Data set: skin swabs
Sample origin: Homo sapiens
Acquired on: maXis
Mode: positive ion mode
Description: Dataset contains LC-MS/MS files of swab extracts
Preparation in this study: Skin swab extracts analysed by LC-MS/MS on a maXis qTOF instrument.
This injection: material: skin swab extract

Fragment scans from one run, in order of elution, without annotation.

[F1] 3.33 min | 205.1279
#mz  Rel. Int.
205.129  100
178.119  24
76.076  6
102.052  5
188.119  3

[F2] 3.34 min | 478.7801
#mz  Rel. Int.
89.057  100
177.111  97
471.282  46
133.089  35
307.148  33
179.003  32
117.089  30
167.047  30
263.149  30
155.066  29
216.889  29
454.232  28
87.041  27
157.065  27
448.748  26
470.263  26
285.134  26
447.234  26

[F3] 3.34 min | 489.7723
#mz  Rel. Int.
133.086  100
481.278  35
254.139  27
221.137  25
482.274  23
470.778  23
177.110  22
89.057  21
479.292  20
255.115  17
479.247  17
131.069  17
479.783  17
481.754  17
482.759  16
397.254  14
118.086  14
481.795  14

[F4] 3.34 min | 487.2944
#mz  Rel. Int.
133.086  100
470.775  98
481.259  74
478.800  72
404.241  63
481.762  51
111.042  47
470.268  45
329.185  41
177.112  40
261.131  40
83.046  39
242.077  39
155.066  36
371.078  34
133.160  31
448.769  31
219.113  30

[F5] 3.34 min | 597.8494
#mz  Rel. Int.
133.087  100
589.844  100
589.348  99
134.086  41
305.155  33
327.192  29
195.128  28
349.180  25
177.157  25
404.245  23
283.169  23
597.846  23
585.297  22
360.216  22
221.132  21
313.071  21
567.831  20
441.267  19

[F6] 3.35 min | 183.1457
#mz  Rel. Int.
183.147  100
156.135  68
161.098  20
141.955  17
159.973  14
143.085  14
97.967  11
142.051  7
157.136  7
113.961  7
125.075  6
115.064  6
91.051  5
101.039  5
140.976  4
177.980  4
152.066  4
179.106  3

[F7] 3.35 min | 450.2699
#mz  Rel. Int.
133.084  100
89.058  38
177.111  30
193.047  20
327.190  14
309.193  12
178.112  11
431.192  9
212.123  6
155.097  6
222.143  5
430.235  5
265.163  5
341.235  5
221.135  5
134.088  5
97.055  5
139.053  5

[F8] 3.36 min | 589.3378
#mz  Rel. Int.
133.085  100
177.115  62
578.825  52
589.335  51
199.096  38
89.060  38
415.260  37
195.121  28
332.177  26
239.149  24
419.238  22
179.122  21
245.130  21
586.809  20
577.844  18
304.217  17
424.690  17
221.139  17

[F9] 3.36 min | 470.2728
#mz  Rel. Int.
177.112  100
461.264  56
133.083  54
461.762  51
89.058  50
254.150  22
232.130  20
179.118  19
461.694  16
88.049  15
450.774  15
116.992  15
221.139  15
265.164  14
147.094  14
362.194  13
188.099  12
459.285  12

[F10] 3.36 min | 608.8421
#mz  Rel. Int.
133.085  100
177.111  77
89.057  56
597.855  48
600.335  32
283.178  29
239.146  22
481.262  18
327.204  17
589.349  16
87.040  15
419.228  14
459.276  13
221.137  13
240.147  12
287.147  11
415.271  11
437.227  11

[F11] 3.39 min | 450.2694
#mz  Rel. Int.
133.085  100
177.110  55
89.058  43
217.105  37
327.206  35
194.077  35
411.133  31
173.059  25
448.215  23
411.310  22
172.038  22
444.226  22
450.264  22
202.110  20
399.979  20
419.197  20
181.079  18
199.103  18

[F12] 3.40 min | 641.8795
#mz  Rel. Int.
133.083  100
177.111  97
633.367  64
641.873  59
89.057  47
633.867  47
331.173  38
287.149  28
305.152  26
283.174  24
634.393  22
111.042  20
481.269  18
349.185  18
393.203  18
435.215  17
634.872  16
134.088  16

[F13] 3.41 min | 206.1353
#mz  Rel. Int.
206.138  100
103.084  15
175.113  13
148.094  13
133.055  12
103.054  5

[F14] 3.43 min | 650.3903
#mz  Rel. Int.
641.879  100
644.361  87
133.084  54
645.352  45
644.862  44
481.248  34
137.053  34
642.406  31
642.886  30
643.410  29
305.151  29
349.180  28
177.110  28
463.272  27
650.387  27
195.119  26
99.041  23
113.056  23

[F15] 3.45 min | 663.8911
#mz  Rel. Int.
663.894  100
177.112  97
133.086  82
655.892  69
655.411  45
283.171  45
89.058  39
481.250  26
437.237  24
134.083  22
661.869  22
327.202  21
569.314  20
239.147  19
536.311  19
463.245  17
196.231  16
525.285  16

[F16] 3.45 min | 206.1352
#mz  Rel. Int.
206.137  100
99.096  20
170.122  18
188.128  18
97.098  14
102.053  10
186.954  10

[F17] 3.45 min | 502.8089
#mz  Rel. Int.
133.083  100
89.058  91
177.110  56
349.178  54
219.118  52
485.298  43
393.215  38
299.176  27
487.208  26
488.289  24
272.165  24
194.155  23
375.202  23
437.230  23
134.088  23
279.140  21
489.281  20
309.688  20

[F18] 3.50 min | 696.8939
#mz  Rel. Int.
133.084  100
177.112  50
89.057  39
371.225  22
283.175  21
688.393  19
694.925  17
685.895  16
327.202  16
221.134  15
507.272  15
287.154  14
694.451  14
686.410  12
492.295  12
316.184  12
137.058  12
111.041  11

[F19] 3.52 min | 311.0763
#mz  Rel. Int.
311.077  100
156.012  28
156.077  27
92.044  10
293.140  9
245.099  9
246.911  8
218.019  7
183.210  7
215.024  6
171.059  6
271.077  5
217.980  5
155.071  5
270.962  5
206.119  4
291.157  4
269.048  4

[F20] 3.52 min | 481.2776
#mz  Rel. Int.
133.082  100
89.057  83
177.107  70
283.173  49
371.225  39
221.135  29
327.201  28
175.094  26
287.142  22
87.041  21
111.046  20
459.278  20
199.092  18
89.042  18
415.248  17
243.134  17
184.101  17
298.163  16

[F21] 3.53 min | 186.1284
#mz  Rel. Int.
163.111  100
186.128  57
164.117  35
123.113  29
127.092  27
181.120  22
158.081  21
89.039  21
121.096  14
130.086  14
145.094  13
168.105  9

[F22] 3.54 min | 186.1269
#mz  Rel. Int.
163.112  100
186.126  87
145.101  80
127.091  52
168.099  42
149.008  30
139.115  25
77.009  23
156.969  22
164.118  22
145.950  20
146.107  18
140.066  16
145.927  16
181.123  15
111.061  9
93.033  8

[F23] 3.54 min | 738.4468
#mz  Rel. Int.
133.084  100
730.439  77
177.108  60
732.915  56
732.405  40
729.926  37
738.453  35
393.214  30
265.162  27
283.171  27
523.819  24
569.304  20
555.235  20
157.094  18
415.250  18
525.295  18
87.039  18
261.089  18

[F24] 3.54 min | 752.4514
#mz  Rel. Int.
133.083  100
752.446  89
177.110  50
743.426  46
221.134  28
743.927  25
744.430  24
239.146  24
569.313  22
151.097  21
305.151  20
344.226  20
707.941  20
393.200  19
437.232  19
283.173  19
265.161  18
745.422  17

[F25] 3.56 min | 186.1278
#mz  Rel. Int.
186.129  100
163.113  89
181.122  34
145.103  30
164.116  19
123.082  18
130.125  17
139.109  14
97.046  13
99.060  13
144.992  13
75.023  12
167.104  12
146.100  11
163.003  10
107.049  8
161.968  7
157.118  4

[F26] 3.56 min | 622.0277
#mz  Rel. Int.
622.023  100
620.423  12
267.938  6
263.820  6
551.927  6
89.056  6
220.120  6
417.211  5
168.066  5
575.585  5
227.984  5
334.950  5
345.128  5
418.953  5
605.522  5
161.033  5
91.056  4
227.925  4

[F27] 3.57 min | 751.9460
#mz  Rel. Int.
751.948  100
177.112  49
89.058  36
243.138  29
305.160  27
611.852  23
183.109  20
437.230  19
312.203  18
523.281  17
747.394  16
740.417  16
177.090  16
734.987  16
251.142  16
443.161  16
521.311  16
415.255  15

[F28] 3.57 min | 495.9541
#mz  Rel. Int.
133.084  100
177.111  51
89.057  32
283.171  22
87.040  20
176.096  19
239.152  17
371.221  16
135.089  16
155.070  15
450.775  15
312.204  14
152.069  14
179.097  14
391.174  14
287.139  13
415.224  13
134.088  12

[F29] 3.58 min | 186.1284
#mz  Rel. Int.
163.112  100
186.126  58
145.101  25
169.119  21
181.128  18
164.117  11
143.954  11
182.131  10
127.090  9
163.002  8
139.101  7
140.089  7
163.139  5
127.114  2

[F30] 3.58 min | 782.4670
#mz  Rel. Int.
782.476  100
774.463  32
776.443  30
773.959  30
774.976  28
133.082  27
177.110  26
481.262  25
776.941  20
525.283  19
779.786  16
89.058  14
779.515  13
777.948  13
775.468  13
305.159  12
437.226  12
779.415  12

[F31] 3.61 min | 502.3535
#mz  Rel. Int.
485.331  100
133.084  25
459.275  24
103.076  22
486.349  21
115.076  21
134.091  21
484.291  20
131.073  20
147.101  18
235.150  17
427.293  17
265.175  16
486.582  16
409.278  15
155.063  14
296.192  14
250.801  13

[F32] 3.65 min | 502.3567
#mz  Rel. Int.
485.328  100
502.360  74
101.058  59
133.085  50
351.233  38
205.143  34
489.975  34
486.331  32
219.156  31
345.261  29
371.222  28
433.225  28
191.125  26
103.083  25
466.301  25
219.119  25
261.127  24
307.214  24

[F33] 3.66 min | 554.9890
#mz  Rel. Int.
133.084  100
177.109  95
89.057  87
547.326  34
221.139  33
371.228  28
195.123  27
552.334  27
287.152  26
327.201  25
87.042  22
459.281  22
219.128  21
265.161  18
405.111  17
415.252  16
197.092  16
245.155  15

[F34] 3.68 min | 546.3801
#mz  Rel. Int.
529.372  100
133.082  49
530.366  46
161.115  40
294.079  38
143.108  32
502.039  32
147.099  31
191.131  30
331.953  29
531.372  28
228.128  27
283.172  27
453.296  27
533.672  27
282.995  26
427.283  26
177.110  23

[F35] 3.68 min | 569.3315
#mz  Rel. Int.
177.111  100
133.082  55
415.239  29
89.058  27
459.271  26
327.197  21
239.149  19
547.338  18
250.140  18
175.093  17
284.177  17
265.166  15
151.090  15
90.061  14
389.225  13
124.077  13
178.116  13
121.062  13

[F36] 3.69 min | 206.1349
#mz  Rel. Int.
206.139  100
170.120  23
76.070  9
188.130  9
171.117  6

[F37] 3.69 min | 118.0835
#mz  Rel. Int.
118.083  100
103.948  12

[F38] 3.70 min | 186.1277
#mz  Rel. Int.
186.128  100
163.113  73
145.101  54
181.123  17
164.122  17
103.060  12
162.094  11
158.115  11
127.085  10
163.078  10
116.971  9
143.954  9
114.089  8
145.925  7
143.087  7
125.079  6
181.946  6
75.021  5

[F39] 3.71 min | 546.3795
#mz  Rel. Int.
529.357  100
89.057  82
218.141  81
293.007  76
296.200  72
133.082  58
525.291  56
512.283  54
161.051  52
543.379  52
251.180  49
355.984  49
464.057  49
426.261  46
529.319  46
340.800  45
184.040  45
271.101  45

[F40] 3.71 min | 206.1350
#mz  Rel. Int.
206.137  100
188.135  12
87.041  10
87.082  8
149.014  7
190.050  7
152.981  5
76.071  5

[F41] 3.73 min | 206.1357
#mz  Rel. Int.
206.135  100
188.128  18
170.116  9
159.128  8
173.121  6

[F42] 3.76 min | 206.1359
#mz  Rel. Int.
206.134  100
188.122  22
138.053  12
141.099  12
102.054  11
189.125  10

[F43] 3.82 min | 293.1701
#mz  Rel. Int.
247.171  100
293.174  70
229.159  24
201.158  14
275.161  14
231.162  11
248.180  10
242.081  9
187.108  9
201.191  7
161.101  7
97.063  7
202.164  7
247.061  7
174.080  6
203.090  6
277.118  6
195.099  6

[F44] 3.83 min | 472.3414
#mz  Rel. Int.
455.321  100
379.743  29
115.074  28
219.151  27
456.322  25
322.239  22
329.099  20
449.205  20
393.205  20
89.059  19
367.090  19
407.023  19
208.097  18
233.061  18
172.082  16
303.049  15
321.221  15
230.136  13

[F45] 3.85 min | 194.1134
#mz  Rel. Int.
194.113  100
81.964  26
149.059  21
172.979  21
136.072  13

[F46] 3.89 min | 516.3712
#mz  Rel. Int.
499.344  100
516.366  92
500.345  33
101.058  32
147.104  28
103.075  26
101.093  19
424.298  19
380.763  19
381.704  19
132.098  18
514.287  17
162.116  17
220.172  16
365.251  16
159.118  16
383.260  16
369.203  15

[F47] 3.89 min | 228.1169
#mz  Rel. Int.
228.115  100
183.112  36
155.080  33
168.056  23
209.117  20
167.981  19

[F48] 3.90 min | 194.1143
#mz  Rel. Int.
194.112  100
109.058  35
175.094  34
152.931  23

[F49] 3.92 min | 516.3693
#mz  Rel. Int.
193.052  100
499.355  84
102.064  79
147.100  74
387.172  66
233.040  65
133.086  63
481.295  63
285.061  60
498.293  60
131.072  59
205.144  54
471.297  54
487.123  54
316.184  50
498.238  50
479.316  49
369.147  42

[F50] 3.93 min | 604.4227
#mz  Rel. Int.
604.423  100
133.083  47
177.113  36
89.057  29
124.079  26
103.034  23
385.198  23
246.137  20
601.393  19
298.166  19
199.127  18
103.078  18
587.392  18
230.062  18
396.152  18
425.113  17
601.818  17
371.226  16

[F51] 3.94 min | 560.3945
#mz  Rel. Int.
543.371  100
544.392  51
228.120  34
307.207  32
179.074  31
503.311  31
101.057  29
515.875  29
103.063  28
527.985  28
188.095  26
253.212  25
263.184  23
87.048  22
557.227  22
161.120  22
249.162  22
465.367  22

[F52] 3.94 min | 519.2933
#mz  Rel. Int.
237.076  100
193.045  88
133.086  85
478.279  34
284.118  33
306.137  30
175.134  29
233.149  28
177.107  27
422.164  26
413.182  23
504.013  22
516.369  22
452.139  22
485.333  22
513.261  22
325.104  21
307.956  20

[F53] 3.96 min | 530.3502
#mz  Rel. Int.
193.048  100
530.355  60
237.077  37
133.085  35
103.079  31
223.115  26
101.061  23
173.075  22
177.111  22
466.258  22
193.075  22
434.854  22
430.956  21
171.113  21
206.968  20
370.149  20
483.267  20
485.087  20

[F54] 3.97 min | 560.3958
#mz  Rel. Int.
560.402  100
101.069  47
193.045  42
191.126  41
459.093  41
386.146  40
233.136  35
327.124  33
230.911  31
512.495  30
319.820  29
554.185  26
495.080  26
317.149  26
147.099  25
531.137  25
333.201  23
437.306  23

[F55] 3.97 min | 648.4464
#mz  Rel. Int.
648.451  100
133.085  33
323.172  20
324.129  19
191.123  19
235.147  18
327.204  16
613.340  16
631.427  14
221.111  13
371.189  13
505.425  13
221.136  12
449.786  12
89.056  12
103.076  12
646.438  12
329.088  11

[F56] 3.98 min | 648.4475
#mz  Rel. Int.
133.085  100
631.427  73
177.106  63
221.141  61
105.081  59
439.299  56
135.099  49
516.542  48
87.042  47
465.109  46
514.257  45
283.186  43
265.156  40
212.204  35
415.272  34
516.110  34
646.270  33
191.152  33

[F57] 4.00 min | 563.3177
#mz  Rel. Int.
193.046  100
237.076  80
228.118  39
342.226  31
455.143  31
560.388  28
281.099  28
561.219  25
351.192  25
243.147  24
520.270  22
468.888  22
530.778  22
548.306  22
358.210  22
419.216  22
519.239  21
555.319  21

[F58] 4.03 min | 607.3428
#mz  Rel. Int.
193.049  100
237.083  40
598.826  32
607.342  23
282.099  20
177.111  19
395.257  18
149.028  18
554.786  16
504.081  16
351.199  15
265.159  14
210.861  14
95.047  14
331.184  14
599.863  14
506.125  14
173.127  13

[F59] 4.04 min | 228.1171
#mz  Rel. Int.
228.120  100
184.078  36
111.041  29
164.907  25
149.983  23
183.078  21
209.054  15

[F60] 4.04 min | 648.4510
#mz  Rel. Int.
648.452  100
133.085  66
177.112  45
630.116  36
589.002  28
646.422  27
281.097  27
193.044  26
256.117  26
349.192  26
395.170  25
379.219  24
613.048  24
360.080  21
302.229  21
269.167  20
327.182  19
490.229  19

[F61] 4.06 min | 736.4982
#mz  Rel. Int.
736.504  100
733.110  26
191.086  26
566.155  25
318.183  23
418.915  23
147.101  22
397.018  22
277.898  21
584.332  21
133.083  21
729.938  20
449.071  19
416.097  19
413.231  18
329.168  18
351.206  18
469.115  18

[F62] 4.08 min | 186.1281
#mz  Rel. Int.
186.126  100
155.073  34
163.113  33
108.077  28
181.125  27
145.103  26
168.062  25
167.146  24
127.093  23
158.118  23
90.991  6

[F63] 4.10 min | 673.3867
#mz  Rel. Int.
193.050  100
673.384  51
237.075  49
670.343  45
219.066  31
664.859  31
413.227  29
127.088  26
264.194  25
265.160  22
590.827  21
400.796  21
567.812  21
231.120  20
671.411  20
569.297  20
194.055  20
541.350  19

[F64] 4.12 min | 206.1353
#mz  Rel. Int.
206.137  100
188.122  26
152.103  12
190.132  9
189.084  8
102.051  6

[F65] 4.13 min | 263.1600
#mz  Rel. Int.
263.164  100
217.159  48
199.151  18
134.040  11
223.132  10
210.140  10
180.065  9
172.123  8
218.160  8
217.213  7
157.032  7
219.131  6
149.093  2

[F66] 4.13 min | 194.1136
#mz  Rel. Int.
194.116  100
149.028  61
138.061  14
171.034  12

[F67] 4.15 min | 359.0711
#mz  Rel. Int.
193.049  100
359.072  22
194.054  14
341.056  12
149.021  11
313.074  5
311.172  4
213.077  3
195.047  3
342.059  3
342.151  3
340.159  3
322.149  3
341.171  3
155.103  3
297.071  1

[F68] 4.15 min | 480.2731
#mz  Rel. Int.
435.215  100
415.210  58
436.220  44
339.159  31
397.203  30
416.216  29
357.163  20
293.151  19
340.159  17
237.070  15
193.047  14
311.156  12
267.135  12
417.212  12
281.157  11
358.176  11
322.158  10
159.076  9

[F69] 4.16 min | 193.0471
#mz  Rel. Int.
193.046  100
149.026  24
149.134  13
149.155  5

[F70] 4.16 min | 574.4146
#mz  Rel. Int.
574.408  100
140.069  50
394.256  19
133.083  18
303.039  18
233.176  17
285.054  17
249.126  16
300.201  16
279.023  15
89.056  15
557.386  15
433.028  14
117.088  13
177.125  13
191.126  13
459.297  13
326.923  13

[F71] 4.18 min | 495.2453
#mz  Rel. Int.
457.200  100
435.219  34
415.208  23
89.057  16
475.205  16
357.162  8
339.154  7
437.191  7
457.424  6
110.067  6
436.216  6
230.103  5
321.147  5
237.117  5
241.187  5
275.141  5
177.112  5
225.125  5

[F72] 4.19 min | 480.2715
#mz  Rel. Int.
435.215  100
415.205  66
357.166  41
436.222  38
397.206  30
293.149  24
437.224  24
416.211  23
195.095  22
211.111  21
339.159  20
110.049  20
213.128  19
163.056  18
239.096  16
248.121  15
255.137  15
322.144  15

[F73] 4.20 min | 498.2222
#mz  Rel. Int.
457.197  100
458.205  22
475.213  19
498.221  17
435.216  16
476.211  12
217.102  11
243.092  10
312.812  10
218.077  10
193.055  9
436.227  9
221.123  8
281.059  8
321.106  8
149.025  8
263.086  8
87.043  8

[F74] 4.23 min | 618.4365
#mz  Rel. Int.
618.435  100
147.095  67
387.242  52
616.623  50
229.949  48
254.918  46
368.739  45
103.081  44
190.105  44
133.088  43
271.173  41
175.094  40
616.395  39
434.810  36
89.055  36
602.334  36
539.312  35
415.211  34
